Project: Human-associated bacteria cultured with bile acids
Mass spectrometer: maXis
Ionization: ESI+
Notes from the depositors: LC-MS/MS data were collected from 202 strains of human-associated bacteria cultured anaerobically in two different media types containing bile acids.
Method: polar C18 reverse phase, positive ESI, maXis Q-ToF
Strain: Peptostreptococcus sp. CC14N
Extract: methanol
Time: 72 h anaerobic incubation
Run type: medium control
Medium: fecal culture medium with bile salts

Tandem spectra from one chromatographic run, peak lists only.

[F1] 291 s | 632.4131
{355.263, 100} | {356.266, 27} | {373.275, 18} | {374.275, 7} | {431.275, 13} | {447.242, 16} | {448.245, 5} | {465.252, 23} | {466.255, 7} | {483.262, 4}

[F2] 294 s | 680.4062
{355.261, 100} | {356.263, 22} | {373.270, 24} | {374.277, 6} | {428.272, 8} | {428.771, 6} | {447.239, 11} | {632.411, 9} | {632.904, 8} | {642.386, 9}

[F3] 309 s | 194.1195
{77.041, 8} | {107.049, 62} | {112.078, 10} | {120.081, 7} | {131.007, 9} | {135.044, 100} | {136.048, 13} | {138.093, 10} | {152.074, 9} | {158.060, 7}

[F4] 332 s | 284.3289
{97.030, 11} | {106.074, 14} | {128.970, 11} | {142.032, 12} | {158.934, 13} | {186.221, 100} | {187.227, 29} | {220.888, 13} | {252.939, 11} | {284.331, 96}

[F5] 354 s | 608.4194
{175.150, 4} | {215.178, 4} | {339.269, 5} | {357.279, 100} | {358.283, 30} | {359.281, 5} | {431.248, 13} | {432.246, 5} | {449.260, 28} | {467.263, 12}

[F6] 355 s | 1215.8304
{431.256, 5} | {437.264, 10} | {823.539, 100} | {824.542, 54} | {825.545, 15} | {829.557, 20} | {830.556, 6}

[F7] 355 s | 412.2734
{107.084, 8} | {135.116, 7} | {161.132, 9} | {175.147, 6} | {195.137, 6} | {247.168, 6} | {261.183, 8} | {339.267, 6} | {357.278, 100} | {358.281, 17}

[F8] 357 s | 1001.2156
{357.282, 15} | {358.284, 5} | {599.410, 3} | {599.926, 3} | {608.421, 100} | {608.922, 68} | {609.424, 31} | {609.922, 10} | {610.423, 6} | {823.531, 4}

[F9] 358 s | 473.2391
{80.948, 36} | {82.947, 22} | {395.232, 16} | {413.240, 29} | {415.278, 100} | {416.296, 37} | {431.248, 36} | {437.266, 26} | {449.259, 31} | {467.276, 20}

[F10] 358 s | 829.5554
{184.080, 11} | {415.280, 4} | {435.246, 5} | {437.200, 9} | {437.264, 100} | {438.192, 4} | {438.267, 30} | {439.272, 6} | {450.255, 4} | {829.554, 9}

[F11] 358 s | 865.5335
{80.948, 21} | {184.076, 6} | {437.270, 16} | {438.265, 7} | {467.271, 7} | {473.243, 100} | {474.242, 25} | {475.238, 30} | {476.252, 12} | {854.829, 6}

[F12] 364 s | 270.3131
{102.125, 2} | {103.136, 3} | {111.080, 2} | {160.924, 2} | {184.213, 5} | {186.222, 35} | {187.219, 3} | {213.109, 2} | {254.266, 3} | {270.315, 100}

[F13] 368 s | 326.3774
{99.985, 6} | {102.093, 8} | {111.047, 6} | {163.112, 6} | {214.252, 19} | {215.252, 6} | {241.275, 7} | {275.161, 7} | {310.306, 66} | {326.375, 100}

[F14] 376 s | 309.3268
{123.082, 6} | {137.097, 6} | {165.090, 7} | {184.929, 7} | {191.069, 6} | {222.974, 6} | {282.073, 9} | {292.191, 4} | {307.312, 17} | {309.326, 100}

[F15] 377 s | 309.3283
{83.083, 10} | {106.967, 13} | {107.089, 15} | {119.084, 9} | {139.109, 10} | {207.136, 10} | {213.058, 14} | {253.158, 10} | {293.134, 12} | {309.326, 100}

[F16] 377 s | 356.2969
{77.006, 30} | {85.100, 34} | {96.996, 32} | {101.043, 44} | {123.048, 38} | {133.067, 100} | {229.202, 40} | {269.225, 31} | {312.330, 31} | {338.342, 100}

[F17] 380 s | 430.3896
{81.068, 3} | {90.977, 34} | {109.101, 8} | {158.967, 11} | {185.155, 7} | {202.103, 3} | {226.951, 9} | {311.295, 100} | {312.297, 26} | {430.386, 15}

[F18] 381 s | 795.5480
{90.976, 17} | {128.952, 17} | {184.074, 25} | {226.950, 18} | {238.112, 8} | {317.899, 13} | {478.188, 12} | {556.909, 9} | {614.547, 17} | {795.545, 100}

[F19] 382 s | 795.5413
{184.073, 28} | {200.953, 14} | {204.092, 10} | {322.901, 9} | {360.059, 8} | {386.954, 9} | {389.023, 9} | {725.571, 11} | {777.567, 9} | {795.550, 100}

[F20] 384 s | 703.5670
{90.976, 9} | {184.072, 100} | {185.078, 12} | {222.097, 7} | {226.952, 19} | {264.925, 8} | {303.191, 7} | {359.026, 7} | {430.914, 10} | {688.513, 8}

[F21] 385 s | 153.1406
{77.033, 7} | {80.059, 5} | {92.050, 8} | {96.081, 7} | {98.071, 7} | {98.084, 9} | {124.085, 7} | {125.109, 15} | {153.140, 100}

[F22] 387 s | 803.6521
{86.095, 6} | {184.073, 100} | {185.077, 10} | {200.952, 12} | {468.309, 3} | {616.569, 4}

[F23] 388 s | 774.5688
{83.085, 7} | {100.116, 6} | {133.090, 5} | {184.073, 100} | {226.949, 12} | {362.925, 5} | {437.187, 12} | {438.195, 6} | {628.521, 14} | {629.864, 5}

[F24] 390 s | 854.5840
{86.098, 24} | {184.075, 40} | {226.958, 24} | {242.941, 29} | {310.928, 23} | {378.911, 33} | {670.632, 24} | {794.604, 51} | {795.606, 42} | {854.585, 100}

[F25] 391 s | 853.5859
{86.095, 8} | {144.067, 10} | {184.073, 15} | {204.082, 9} | {514.890, 13} | {670.599, 19} | {671.610, 8} | {794.596, 13} | {795.602, 8} | {853.587, 100}

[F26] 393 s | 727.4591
{90.976, 8} | {174.947, 7} | {184.071, 53} | {393.044, 7} | {418.854, 6} | {544.476, 6} | {615.425, 6} | {627.545, 9} | {667.471, 6} | {727.462, 100}

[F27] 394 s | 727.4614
{124.999, 6} | {184.074, 24} | {226.954, 8} | {325.177, 5} | {482.198, 5} | {542.484, 7} | {543.519, 5} | {589.566, 5} | {666.502, 5} | {727.461, 100}

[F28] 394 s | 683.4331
{124.079, 7} | {177.098, 7} | {214.122, 8} | {224.938, 6} | {226.948, 7} | {232.132, 7} | {235.093, 6} | {476.182, 6} | {535.321, 7} | {683.432, 100}

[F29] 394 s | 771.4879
{158.964, 8} | {184.074, 53} | {200.959, 11} | {226.949, 15} | {292.202, 7} | {359.275, 7} | {362.924, 10} | {437.200, 10} | {627.530, 8} | {771.486, 100}

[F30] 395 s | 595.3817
{155.071, 9} | {184.890, 29} | {188.081, 9} | {200.955, 17} | {226.877, 10} | {252.873, 15} | {312.327, 10} | {331.166, 10} | {592.299, 12} | {595.383, 100}

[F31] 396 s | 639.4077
{128.953, 4} | {200.955, 4} | {211.036, 5} | {238.256, 5} | {261.159, 4} | {283.287, 5} | {363.861, 4} | {479.227, 5} | {561.206, 5} | {639.407, 100}

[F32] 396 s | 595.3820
{86.061, 14} | {146.065, 15} | {184.887, 29} | {200.952, 29} | {252.882, 17} | {389.152, 12} | {485.262, 14} | {592.413, 15} | {592.560, 13} | {595.384, 100}

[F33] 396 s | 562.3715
{158.962, 21} | {203.003, 16} | {205.158, 14} | {214.054, 14} | {226.951, 36} | {246.918, 15} | {269.157, 21} | {547.293, 13} | {560.501, 34} | {562.365, 100}

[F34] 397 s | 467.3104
{112.046, 10} | {159.002, 10} | {162.949, 13} | {197.087, 10} | {431.774, 11} | {452.163, 11} | {464.304, 23} | {464.393, 10} | {465.334, 12} | {467.307, 100}

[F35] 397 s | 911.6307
{127.120, 8} | {421.855, 7} | {438.858, 8} | {460.752, 8} | {461.236, 8} | {472.892, 8} | {477.202, 9} | {780.613, 10} | {792.601, 8} | {911.628, 100}

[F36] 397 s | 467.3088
{128.956, 13} | {185.894, 10} | {198.188, 9} | {202.898, 7} | {262.862, 7} | {265.860, 8} | {271.219, 7} | {354.217, 8} | {464.302, 14} | {467.310, 100}

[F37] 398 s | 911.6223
{184.072, 7} | {226.952, 7} | {305.978, 4} | {328.034, 4} | {370.907, 3} | {406.226, 4} | {459.253, 4} | {766.083, 3} | {780.578, 4} | {911.632, 100}

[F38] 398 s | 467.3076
{122.981, 3} | {144.009, 3} | {188.937, 3} | {240.232, 3} | {298.190, 3} | {343.222, 3} | {391.309, 3} | {464.758, 4} | {465.423, 3} | {467.309, 100}

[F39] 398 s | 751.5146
{86.098, 12} | {184.072, 60} | {185.082, 8} | {226.949, 10} | {380.235, 7} | {499.155, 11} | {568.531, 7} | {570.525, 9} | {571.527, 8} | {751.517, 100}

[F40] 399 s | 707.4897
{162.942, 6} | {184.073, 100} | {185.079, 21} | {200.957, 8} | {341.993, 6} | {357.100, 10} | {437.210, 8} | {583.889, 10} | {705.587, 8} | {707.489, 62}

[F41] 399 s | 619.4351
{393.973, 31} | {413.970, 13} | {415.974, 13} | {455.995, 14} | {457.989, 17} | {475.993, 24} | {477.991, 31} | {540.005, 100} | {558.013, 25} | {619.439, 48}

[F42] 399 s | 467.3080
{158.119, 3} | {255.138, 3} | {260.906, 3} | {287.038, 4} | {288.023, 4} | {289.019, 3} | {291.232, 4} | {352.812, 4} | {464.429, 4} | {467.308, 100}

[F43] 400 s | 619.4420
{393.974, 24} | {413.975, 16} | {415.970, 13} | {455.987, 21} | {475.991, 21} | {477.990, 27} | {540.005, 100} | {541.009, 10} | {558.015, 32} | {619.444, 51}

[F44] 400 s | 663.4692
{200.957, 7} | {217.132, 4} | {252.879, 11} | {352.236, 5} | {380.801, 4} | {599.160, 5} | {605.430, 5} | {619.443, 5} | {661.451, 11} | {663.468, 100}

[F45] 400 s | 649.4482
{143.143, 9} | {174.955, 8} | {184.887, 9} | {242.948, 12} | {252.265, 9} | {264.269, 90} | {265.272, 10} | {282.280, 19} | {283.283, 9} | {649.450, 100}

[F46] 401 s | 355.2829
{77.007, 12} | {97.045, 6} | {101.043, 13} | {103.023, 10} | {115.059, 10} | {117.039, 8} | {119.057, 10} | {133.067, 23} | {224.145, 7} | {355.278, 100}

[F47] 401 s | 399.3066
{95.015, 12} | {128.951, 16} | {183.093, 11} | {190.017, 11} | {233.153, 12} | {308.174, 12} | {343.142, 12} | {351.241, 12} | {397.209, 12} | {399.305, 100}

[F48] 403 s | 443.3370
{262.864, 6} | {302.141, 11} | {311.127, 7} | {331.190, 7} | {343.200, 7} | {345.123, 9} | {383.273, 7} | {431.183, 9} | {441.288, 10} | {443.335, 100}

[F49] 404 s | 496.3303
{83.061, 11} | {90.975, 21} | {103.075, 6} | {109.107, 7} | {121.067, 5} | {158.966, 33} | {210.118, 6} | {226.954, 19} | {494.474, 7} | {496.327, 100}

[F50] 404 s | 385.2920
{184.888, 13} | {207.034, 7} | {252.872, 10} | {272.210, 8} | {289.077, 8} | {354.133, 11} | {368.264, 6} | {383.205, 10} | {383.263, 12} | {385.290, 100}

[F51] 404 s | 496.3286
{83.061, 5} | {90.976, 9} | {143.012, 2} | {158.963, 11} | {173.061, 2} | {180.109, 3} | {184.883, 3} | {226.951, 17} | {472.379, 2} | {496.329, 100}

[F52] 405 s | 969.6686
{200.952, 6} | {276.042, 5} | {362.921, 5} | {506.193, 6} | {556.896, 5} | {656.588, 9} | {698.178, 5} | {764.110, 5} | {838.703, 7} | {969.669, 100}

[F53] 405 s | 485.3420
{115.082, 40} | {161.131, 36} | {212.035, 34} | {228.230, 100} | {256.263, 41} | {269.253, 47} | {329.217, 46} | {375.251, 42} | {429.126, 37} | {483.302, 37}

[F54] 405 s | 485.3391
{184.888, 38} | {200.198, 51} | {255.157, 43} | {257.273, 64} | {283.262, 100} | {300.197, 40} | {311.290, 60} | {321.239, 41} | {410.284, 42} | {447.295, 52}

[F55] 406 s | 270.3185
{85.099, 2} | {102.124, 4} | {137.065, 3} | {160.114, 2} | {180.080, 3} | {184.885, 2} | {186.222, 51} | {187.228, 3} | {254.254, 3} | {270.316, 100}

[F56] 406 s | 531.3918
{184.889, 32} | {274.910, 23} | {276.898, 26} | {283.265, 100} | {284.263, 52} | {296.930, 24} | {370.355, 24} | {489.343, 28} | {512.050, 27} | {529.409, 27}

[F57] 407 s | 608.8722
{200.951, 100} | {222.118, 6} | {250.187, 6} | {301.157, 8} | {320.868, 6} | {336.926, 30} | {404.003, 6} | {404.916, 9} | {605.441, 8} | {606.413, 14}

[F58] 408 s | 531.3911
{142.936, 5} | {158.962, 17} | {226.949, 6} | {256.263, 5} | {283.211, 6} | {283.263, 74} | {284.267, 18} | {311.293, 9} | {528.501, 6} | {531.387, 100}

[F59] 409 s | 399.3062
{83.061, 5} | {118.973, 7} | {128.953, 8} | {184.074, 5} | {230.041, 5} | {240.244, 5} | {262.251, 5} | {283.263, 7} | {287.097, 5} | {399.309, 100}

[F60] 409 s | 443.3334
{81.072, 3} | {203.098, 4} | {209.174, 5} | {262.863, 3} | {285.850, 4} | {289.142, 3} | {305.102, 3} | {346.237, 4} | {377.252, 4} | {443.334, 100}

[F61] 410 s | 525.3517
{184.886, 4} | {283.262, 27} | {284.278, 6} | {298.276, 3} | {347.126, 3} | {353.121, 3} | {522.492, 5} | {522.600, 10} | {523.602, 8} | {525.350, 100}

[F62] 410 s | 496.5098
{90.977, 100} | {158.967, 62} | {212.236, 56} | {224.879, 18} | {226.947, 29} | {230.246, 51} | {240.271, 41} | {311.293, 28} | {494.467, 17} | {496.510, 30}

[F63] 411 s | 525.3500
{90.977, 2} | {184.889, 2} | {252.876, 9} | {283.266, 11} | {285.296, 2} | {311.299, 2} | {320.855, 2} | {522.594, 6} | {523.596, 4} | {525.349, 100}

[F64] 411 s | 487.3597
{81.070, 4} | {158.964, 11} | {216.966, 10} | {242.171, 5} | {284.815, 6} | {305.162, 5} | {356.346, 5} | {485.114, 8} | {485.342, 5} | {487.364, 100}

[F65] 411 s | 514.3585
{102.090, 6} | {228.231, 14} | {246.243, 7} | {256.263, 67} | {257.265, 16} | {274.274, 7} | {283.263, 47} | {284.270, 14} | {389.254, 6} | {512.503, 100}

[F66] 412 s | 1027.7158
{86.098, 4} | {162.013, 5} | {184.887, 4} | {216.936, 4} | {362.928, 4} | {448.910, 7} | {524.821, 5} | {659.550, 4} | {993.019, 5} | {1027.709, 100}

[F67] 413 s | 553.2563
{264.268, 10} | {293.174, 4} | {298.349, 6} | {419.184, 8} | {437.283, 5} | {483.969, 5} | {550.630, 100} | {551.268, 5} | {551.633, 42} | {553.256, 100}

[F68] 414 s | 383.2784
{96.085, 11} | {125.001, 6} | {128.956, 8} | {143.087, 6} | {185.079, 7} | {193.085, 8} | {237.110, 6} | {246.064, 7} | {345.192, 8} | {383.276, 100}

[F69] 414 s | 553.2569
{90.976, 6} | {119.090, 4} | {226.950, 5} | {264.272, 11} | {389.244, 5} | {419.180, 7} | {472.438, 5} | {550.627, 69} | {551.631, 48} | {553.254, 100}

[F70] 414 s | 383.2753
{80.950, 5} | {90.978, 8} | {119.081, 5} | {130.960, 8} | {151.100, 6} | {195.096, 6} | {297.284, 5} | {379.014, 6} | {381.250, 5} | {383.277, 100}

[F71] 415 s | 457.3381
{85.102, 9} | {86.100, 10} | {155.070, 9} | {171.116, 9} | {183.137, 9} | {252.874, 13} | {254.945, 8} | {280.137, 9} | {315.167, 8} | {457.345, 100}

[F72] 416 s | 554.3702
{90.979, 5} | {226.950, 5} | {284.813, 4} | {341.198, 4} | {411.396, 4} | {550.628, 4} | {551.627, 43} | {552.568, 5} | {552.636, 12} | {554.373, 100}

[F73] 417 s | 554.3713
{216.924, 5} | {226.951, 6} | {264.269, 2} | {311.283, 2} | {352.808, 3} | {437.261, 2} | {550.619, 4} | {551.630, 20} | {552.639, 11} | {554.372, 100}

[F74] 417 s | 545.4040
{117.096, 6} | {147.002, 5} | {256.264, 6} | {257.269, 14} | {283.249, 5} | {312.297, 8} | {313.288, 6} | {542.535, 8} | {543.399, 5} | {545.405, 100}

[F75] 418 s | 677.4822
{200.952, 39} | {208.118, 3} | {264.268, 7} | {336.924, 12} | {349.238, 3} | {404.910, 3} | {620.186, 3} | {675.401, 3} | {675.474, 5} | {677.481, 100}

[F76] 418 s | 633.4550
{90.979, 5} | {158.962, 9} | {184.887, 3} | {226.920, 3} | {226.952, 23} | {264.268, 6} | {294.862, 5} | {295.118, 2} | {362.845, 6} | {633.454, 100}

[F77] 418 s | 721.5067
{174.952, 32} | {184.077, 49} | {200.951, 16} | {226.953, 11} | {310.925, 9} | {311.838, 10} | {378.914, 11} | {605.549, 10} | {685.430, 9} | {721.511, 100}

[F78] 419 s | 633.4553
{90.978, 9} | {158.962, 13} | {226.951, 21} | {253.283, 4} | {264.268, 6} | {290.793, 3} | {294.869, 4} | {362.854, 3} | {631.441, 5} | {633.453, 100}

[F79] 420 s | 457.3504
{107.008, 3} | {120.989, 3} | {184.888, 6} | {185.889, 7} | {252.878, 7} | {268.181, 3} | {315.152, 5} | {400.269, 2} | {436.258, 3} | {457.350, 100}

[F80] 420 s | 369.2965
{96.994, 7} | {137.131, 7} | {177.124, 8} | {184.887, 46} | {185.886, 10} | {200.953, 6} | {272.043, 7} | {283.253, 6} | {310.206, 6} | {369.298, 100}

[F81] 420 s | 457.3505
{80.950, 5} | {184.890, 14} | {185.884, 7} | {252.191, 4} | {252.876, 10} | {329.130, 5} | {399.330, 5} | {455.274, 24} | {455.322, 6} | {457.349, 100}

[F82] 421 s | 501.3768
{83.058, 3} | {90.978, 30} | {158.964, 22} | {184.887, 14} | {226.955, 10} | {252.877, 10} | {435.234, 12} | {436.240, 4} | {483.352, 3} | {501.376, 100}
